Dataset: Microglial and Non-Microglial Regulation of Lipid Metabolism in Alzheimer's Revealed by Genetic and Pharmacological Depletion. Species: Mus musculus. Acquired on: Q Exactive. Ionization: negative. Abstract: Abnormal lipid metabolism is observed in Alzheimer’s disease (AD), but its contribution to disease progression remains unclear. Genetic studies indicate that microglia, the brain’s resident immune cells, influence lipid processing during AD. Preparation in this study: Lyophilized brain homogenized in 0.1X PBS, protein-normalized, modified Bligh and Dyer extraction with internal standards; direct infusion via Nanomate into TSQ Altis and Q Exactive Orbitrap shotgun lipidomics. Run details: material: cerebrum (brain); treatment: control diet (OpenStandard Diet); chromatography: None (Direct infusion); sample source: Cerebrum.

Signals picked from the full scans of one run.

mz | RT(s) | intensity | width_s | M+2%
922.917 | 123 | 1.2e4 | 5 | -
722.969 | 125 | 1.5e4 | 5 | -
893.930 | 125 | 1.5e4 | 5 | -
713.491 | 125 | 1.3e4 | 7 | -
883.924 | 125 | 1.3e4 | 6 | -
749.407 | 125 | 1.2e4 | 10 | -
771.391 | 125 | 1.1e4 | 4 | -
790.956 | 125 | 1.1e4 | 10 | -
659.383 | 126 | 8.6e3 | 5 | -
850.548 | 127 | 3.1e4 | 7 | -
762.999 | 127 | 2.1e4 | 8 | -
902.836 | 127 | 1.5e4 | 7 | -
657.532 | 127 | 1.5e4 | 4 | -
658.442 | 127 | 1.4e4 | 5 | -
860.543 | 127 | 1.1e4 | 6 | -
783.929 | 127 | 1.1e4 | 4 | -
585.325 | 127 | 1.0e4 | 7 | -
902.951 | 127 | 1.0e4 | 9 | -
568.437 | 128 | 1.7e4 | 14 | -
574.974 | 128 | 9.2e3 | 4 | -
676.963 | 129 | 9.0e3 | 4 | -
770.525 | 129 | 2.7e4 | 3 | -
761.948 | 129 | 1.5e4 | 8 | -
888.847 | 129 | 1.4e4 | 4 | -
858.943 | 129 | 1.3e4 | 6 | -
723.514 | 129 | 1.3e4 | 3 | -
878.928 | 129 | 1.3e4 | 14 | -
590.675 | 129 | 1.2e4 | 5 | -
729.560 | 129 | 1.1e4 | 5 | -
724.498 | 129 | 1.1e4 | 7 | -
862.977 | 129 | 1.1e4 | 6 | -
928.925 | 129 | 1.1e4 | 5 | -
745.555 | 129 | 1.1e4 | 14 | -
890.949 | 129 | 1.0e4 | 4 | -
813.581 | 129 | 9.4e3 | 3 | -
558.809 | 129 | 9.3e3 | 4 | -
845.563 | 129 | 9.1e3 | 4 | -
900.922 | 130 | 1.5e4 | 4 | -
608.735 | 130 | 1.2e4 | 12 | -
724.964 | 130 | 1.1e4 | 5 | -
